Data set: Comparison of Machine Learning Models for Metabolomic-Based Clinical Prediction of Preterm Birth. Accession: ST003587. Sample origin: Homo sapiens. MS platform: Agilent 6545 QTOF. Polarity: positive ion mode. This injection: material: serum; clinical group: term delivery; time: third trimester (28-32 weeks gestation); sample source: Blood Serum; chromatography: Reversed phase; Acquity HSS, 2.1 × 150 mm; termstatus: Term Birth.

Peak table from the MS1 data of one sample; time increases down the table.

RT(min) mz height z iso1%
3.61 545.293 3.7e3 1 30
3.61 418.228 3.5e3 1 16
3.61 184.169 2.6e3 1 11
3.61 200.128 1.5e3 - -
3.61 199.058 1.4e3 - -
3.61 168.100 1.3e3 - -
3.62 158.118 3.0e3 1 10
3.62 132.102 2.6e3 - -
3.62 243.120 1.3e3 - -
3.62 271.165 9.6e2 - -
3.62 112.112 5.8e2 - -
3.62 319.162 3.6e3 - -
3.62 154.084 3.4e3 - -
3.62 225.073 2.8e3 1 11
3.62 543.283 1.9e3 1 27
3.62 182.080 1.8e3 - -
3.62 617.314 1.6e3 1 35
3.62 345.152 8.2e2 - -
3.62 211.057 6.6e2 - -
3.62 216.122 6.1e2 - -
3.62 216.055 5.4e2 - -
3.63 221.078 3.7e3 - -
3.63 303.141 2.0e3 1 14
3.63 275.136 1.9e3 - -
3.63 369.190 5.8e2 - -
3.63 393.198 5.5e2 - -
3.63 263.080 5.4e2 - -
3.63 259.151 1.9e3 - -
3.63 180.100 1.5e3 - -
3.63 194.079 6.8e2 - -
3.64 174.091 5.9e2 - -
3.64 175.084 5.7e2 - -
3.64 478.251 3.1e3 1 20
3.64 228.134 9.2e2 - -
3.64 515.282 8.3e2 - -
3.64 227.124 7.5e2 - -
3.64 374.204 5.8e2 - -
3.65 189.123 2.2e3 - -
3.65 215.089 2.2e3 - -
3.65 437.225 1.3e3 - -
3.65 244.154 8.4e2 - -
3.65 556.309 7.8e2 - -
3.66 125.986 1.3e3 - -
3.67 413.215 2.5e3 - -
3.67 161.058 6.1e2 - -
3.67 245.099 2.4e3 - -
3.67 185.105 9.4e2 - -
3.67 106.041 8.3e2 - -
3.68 198.084 3.0e3 2 17
3.68 249.157 1.7e3 - -
3.68 227.175 1.6e3 - -
3.68 171.099 1.6e3 - -
3.68 97.036 1.4e3 - -
3.68 198.044 1.3e3 - -
3.68 357.211 7.2e2 - -
3.68 234.110 3.9e3 1 13
3.68 117.549 1.6e3 - -
3.68 441.163 7.2e2 - -
3.68 414.218 5.3e2 - -
3.69 219.084 6.5e2 - -
3.69 268.153 6.1e2 - -
3.69 253.104 1.1e3 - -
3.69 295.165 6.0e2 - -
3.70 172.097 8.6e2 - -
3.70 158.096 6.1e2 - -
3.70 531.314 2.1e3 1 25
3.70 184.097 1.9e3 - -
3.70 272.185 1.4e3 - -
3.70 282.845 5.8e2 - -
3.71 201.160 2.4e3 - -
3.72 344.157 1.5e3 - -
3.72 265.154 8.9e2 - -
3.72 214.087 8.9e2 - -
3.72 161.064 7.9e2 - -
3.72 265.190 6.6e2 - -
3.72 112.075 7.6e2 - -
3.73 238.105 1.5e3 - -
3.73 300.202 1.3e3 - -
3.73 259.114 9.3e2 - -
3.73 122.545 6.9e2 - -
3.73 160.064 3.0e3 2 16
3.73 217.099 1.9e3 1 19
3.73 242.033 8.8e2 - -
3.73 281.174 6.6e2 - -
3.73 317.089 6.1e2 - -
3.74 142.054 3.6e3 - -
3.74 230.107 3.0e3 2 29
3.74 131.551 1.1e3 - -
3.74 193.998 6.0e2 - -
3.74 142.555 5.9e2 - -
3.74 200.164 4.6e3 - -
3.74 110.536 3.0e3 - -
3.74 130.030 2.7e3 - -
3.74 206.088 2.2e3 2 23
3.74 136.046 1.9e3 - -
3.74 102.032 1.4e3 - -
3.74 335.157 1.3e3 - -
3.74 169.086 1.3e3 - -
3.74 151.059 1.0e3 - -
3.74 127.041 8.4e2 - -
3.74 99.028 8.1e2 - -
3.74 192.072 7.9e2 - -
3.74 188.564 7.9e2 - -
3.74 241.015 7.2e2 - -
3.74 297.094 6.1e2 - -
3.74 203.065 6.0e2 - -
3.75 90.022 1.8e3 - -
3.75 99.080 9.6e2 - -
3.75 156.138 9.4e2 - -
3.75 114.055 9.1e2 - -
3.75 90.976 5.6e2 - -
3.75 653.362 1.2e3 - -
3.75 273.130 7.8e2 - -
3.76 365.176 9.7e2 - -
3.77 252.133 1.6e3 - -
3.77 249.157 1.1e3 - -
3.78 330.178 3.0e3 1 16
3.78 239.139 2.2e3 - -
3.78 352.222 8.3e2 - -
3.78 206.117 6.5e2 - -
3.78 499.251 1.1e3 - -
3.78 154.086 7.4e2 - -
3.78 277.095 5.7e2 - -
3.79 319.135 3.9e3 1 12
3.79 140.107 2.0e3 - -
3.79 155.107 1.3e3 - -
3.79 237.109 1.2e3 - -
3.79 211.144 8.2e2 - -
3.80 343.031 3.5e3 1 7
3.80 185.079 1.7e3 - -
3.80 133.539 1.4e3 - -
3.80 283.166 1.2e3 - -
3.80 243.054 7.5e2 - -
3.80 190.084 3.5e3 1 9
3.80 249.070 1.4e3 - -
3.80 187.096 1.2e3 - -
3.80 236.090 6.7e2 - -
3.81 168.100 1.3e3 - -
3.81 617.314 1.3e3 1 31
3.81 388.183 1.2e3 - -
3.81 142.544 7.9e2 - -
3.81 193.084 1.9e3 - -
3.81 556.309 9.0e2 - -
3.81 432.209 7.3e2 - -
3.81 410.227 5.4e2 - -
3.82 171.113 3.5e3 1 9
3.82 144.102 2.1e3 - -
3.82 125.107 1.4e3 - -
3.82 283.114 9.2e2 - -
3.83 221.078 2.9e3 1 11
3.83 344.157 1.0e3 - -
3.83 156.102 6.9e2 - -
3.83 177.052 5.3e2 - -
3.83 295.129 1.6e3 - -
3.83 158.154 1.5e3 - -
3.83 453.244 1.0e3 2 43
3.83 174.058 1.0e3 - -
3.83 139.075 8.6e2 - -
3.83 197.128 6.4e2 - -
3.84 169.133 2.1e3 - -
3.84 240.121 8.1e2 - -
3.85 243.120 4.1e3 1 10
3.85 294.133 2.1e3 - -
3.85 182.035 1.7e3 - -
3.85 160.052 1.6e3 - -
3.85 501.267 9.6e2 1 29
3.85 248.127 6.8e2 - -
3.85 483.256 3.2e3 - -
3.85 197.078 2.3e3 - -
3.85 291.131 1.2e3 - -
3.85 290.159 1.0e3 - -
3.85 360.189 6.2e2 - -
3.86 361.173 1.3e3 - -
3.86 111.080 1.1e3 - -
3.86 505.301 2.0e3 1 29
3.86 243.083 9.0e2 - -
3.86 307.128 7.3e2 - -
3.87 389.178 7.6e2 - -
3.87 259.078 5.4e2 - -
3.87 287.138 5.4e2 - -
3.88 524.282 1.1e3 - -
3.88 295.078 8.3e2 - -
3.88 484.260 7.7e2 - -
3.88 123.092 5.6e2 - -
3.88 299.146 1.9e3 - -
3.88 123.116 6.1e2 - -
3.89 195.099 4.4e3 - -
3.89 180.100 1.7e3 - -
3.89 195.063 8.6e2 - -
3.90 138.091 2.6e3 - -
3.90 171.065 1.7e3 - -
3.90 250.084 1.7e3 - -
3.90 224.164 1.4e3 - -
3.90 446.227 7.7e2 - -
3.90 134.547 6.7e2 - -
3.90 215.028 6.6e2 - -
3.90 256.025 5.9e2 - -
3.90 242.175 4.0e3 1 17
3.90 191.044 7.1e2 - -
3.90 309.181 6.4e2 - -
3.91 302.084 5.9e2 - -
3.91 233.126 4.4e3 - -
3.91 181.084 3.4e3 - -
3.91 104.536 1.2e3 - -
3.92 330.178 2.2e3 1 14
3.92 529.292 1.7e3 1 22
3.92 196.096 8.3e2 - -
3.92 240.159 6.5e2 - -
3.92 273.064 5.8e2 - -
3.92 129.091 5.4e2 - -
3.92 280.120 5.3e2 - -
3.93 208.094 1.6e3 - -
3.93 179.128 1.0e3 - -
3.93 258.206 9.9e2 - -
3.93 437.224 5.9e2 - -
3.93 88.039 1.3e3 - -
3.94 214.007 2.8e3 - -
3.94 191.029 1.3e3 - -
3.94 295.132 1.2e3 - -
3.94 521.295 1.0e3 - -
3.94 490.251 9.5e2 - -
3.94 144.102 3.5e3 - -
3.94 147.042 2.7e3 - -
3.94 289.125 2.5e3 - -
3.94 445.230 2.4e3 - -
3.94 338.192 1.7e3 1 22
3.94 125.107 1.5e3 - -
3.94 128.070 7.5e2 - -
3.94 247.172 6.6e2 - -
3.95 146.055 1.0e3 - -
3.95 113.523 7.5e2 - -
3.95 125.541 7.0e2 - -
3.95 246.129 5.7e2 - -
3.95 109.064 5.6e2 - -
3.95 194.118 2.9e3 1 12
3.95 123.081 2.7e3 - -
3.95 344.227 1.9e3 - -
3.95 247.078 1.3e3 - -
3.95 488.272 1.3e3 1 30
3.95 265.154 1.1e3 - -
3.95 386.154 9.6e2 - -
3.95 105.033 9.3e2 - -
3.95 323.112 5.7e2 - -
3.96 255.170 2.9e3 1 16
3.96 101.020 1.3e3 - -
3.96 121.534 8.6e2 - -
3.96 303.131 8.1e2 - -
3.96 211.058 6.1e2 - -
3.96 176.068 2.6e3 - -
3.96 256.115 1.1e3 - -
3.97 345.177 2.8e3 1 16
3.97 263.074 2.5e3 - -
3.97 170.081 1.5e3 - -
3.97 303.190 1.3e3 - -
3.97 124.076 1.2e3 - -
3.97 320.125 8.7e2 - -
3.97 202.048 8.0e2 - -
3.97 409.203 7.8e2 - -
3.97 327.200 7.3e2 - -
3.97 206.012 6.3e2 - -
3.97 404.215 3.4e3 1 21
3.97 203.029 8.3e2 - -
3.97 214.045 7.0e2 - -
3.97 269.185 6.8e2 - -
3.98 589.319 3.1e3 1 29
3.98 361.174 5.6e2 - -
3.99 183.101 2.7e3 - -
3.99 654.346 1.9e3 1 34
3.99 499.252 1.7e3 1 28
3.99 478.251 1.5e3 1 22
3.99 154.086 6.3e2 - -
3.99 686.371 5.4e2 - -
3.99 183.063 1.1e3 - -
4.00 764.430 1.5e3 - -
4.00 548.292 6.3e2 - -
4.00 388.219 2.7e3 - -
4.00 559.308 2.3e3 - -
4.00 189.014 1.4e3 - -
4.00 323.196 5.4e2 - -
4.01 196.100 9.8e2 - -
4.01 305.148 9.2e2 - -
4.01 557.293 7.3e2 - -
4.01 427.230 6.3e2 - -
4.02 179.068 3.2e3 - -
4.02 386.204 2.0e3 1 22
4.02 728.382 1.6e3 1 32
4.02 151.073 1.6e3 - -
4.02 199.058 1.6e3 - -
4.02 113.096 7.3e2 - -
4.02 560.311 5.9e2 - -
4.02 444.245 5.6e2 - -
4.02 277.118 5.3e2 - -
4.02 390.248 2.6e3 1 20
4.02 363.161 2.4e3 1 13
4.02 290.159 1.4e3 - -
4.02 350.174 1.0e3 - -
4.02 192.100 1.0e3 - -
4.02 301.152 9.7e2 - -
4.03 239.089 4.2e3 - -
4.03 287.146 8.0e2 - -
4.03 307.162 7.7e2 - -
4.03 176.105 7.5e2 - -
4.04 700.388 3.3e3 1 34
4.04 255.120 1.9e3 1 22
4.04 667.377 1.1e3 - -
4.04 257.099 1.1e3 - -
4.04 612.334 8.3e2 - -
4.04 204.100 7.3e2 - -
4.04 265.104 6.8e2 - -
4.04 297.129 5.3e2 - -
4.04 156.102 8.9e2 - -
4.05 251.088 1.1e3 - -
4.05 317.155 7.3e2 - -
4.05 167.068 3.7e3 - -
4.05 196.058 2.0e3 - -
4.06 196.099 3.2e3 - -
4.06 213.073 2.4e3 - -
4.06 190.084 9.6e2 - -
4.06 463.290 9.1e2 - -
4.07 152.107 6.4e2 - -
4.07 524.283 1.7e3 1 38
4.08 542.301 1.8e3 - -
4.08 616.368 1.2e3 1 44
4.08 293.185 1.1e3 - -
4.08 260.185 9.9e2 - -
4.08 294.167 5.4e2 - -
4.09 100.076 1.9e3 - -
4.09 211.058 1.1e3 - -
4.09 155.107 8.4e2 - -
4.09 95.086 7.8e2 - -
4.09 308.689 5.9e2 - -
4.09 165.049 5.9e2 - -
4.09 123.092 5.8e2 - -
4.09 97.065 1.4e3 - -
4.09 300.149 1.1e3 - -
4.09 433.203 8.4e2 - -
4.09 115.075 6.0e2 - -
4.10 366.238 4.1e3 - -
4.10 191.128 7.5e2 - -
4.10 115.041 1.4e3 - -
4.10 361.182 9.1e2 - -
4.10 753.449 5.8e2 - -
4.11 185.079 4.5e3 1 8
4.11 243.120 3.2e3 1 11
4.11 275.080 2.0e3 - -
4.11 189.014 7.8e2 - -
4.11 640.360 2.6e3 1 22
4.11 441.246 1.9e3 - -
4.11 127.039 8.3e2 - -
4.11 113.023 7.9e2 - -
4.12 289.125 3.7e3 1 11
4.12 259.115 2.7e3 - -
4.12 594.325 2.5e3 1 27
4.12 339.188 7.9e2 - -
4.12 398.204 7.7e2 - -
4.12 442.243 5.7e2 - -
4.12 335.658 5.3e2 - -
4.13 264.125 3.5e3 - -
4.13 255.084 1.3e3 - -
4.13 211.143 9.4e2 - -
4.14 289.151 1.2e3 - -
4.14 227.125 1.2e3 - -
4.14 127.055 7.9e2 - -
4.14 632.363 6.7e2 - -
4.14 260.166 5.4e2 - -
4.14 116.106 8.4e2 - -
4.15 472.241 7.1e2 - -
4.15 453.229 6.7e2 - -
4.15 371.226 5.7e2 - -
4.15 193.084 4.1e3 1 10
4.15 202.084 3.8e3 1 11
4.15 601.319 8.0e2 - -
4.15 295.078 5.5e2 - -
4.16 163.073 2.3e3 - -
4.16 141.091 7.8e2 - -
4.16 241.104 3.0e3 1 12
4.16 263.138 2.0e3 - -
4.16 189.050 1.4e3 - -
4.16 271.115 1.1e3 - -
4.16 112.533 7.3e2 - -
4.16 202.596 6.1e2 - -
4.16 322.211 5.5e2 - -
4.17 201.110 1.2e3 - -
4.17 99.080 5.6e2 - -
4.17 266.124 1.6e3 - -
4.17 152.036 9.0e2 - -
4.17 130.049 5.7e2 - -
4.18 221.128 1.9e3 - -
4.18 753.449 1.8e3 1 41
4.18 200.164 1.6e3 - -
4.18 172.549 1.2e3 - -
4.18 257.099 1.0e3 - -
4.18 127.074 1.0e3 - -
4.18 309.081 1.0e3 - -
4.18 254.174 5.9e2 - -
4.18 305.148 5.4e2 - -
4.18 253.154 1.3e3 - -
4.18 950.518 7.0e2 - -
4.18 446.225 5.4e2 - -
4.19 811.456 3.3e3 - -
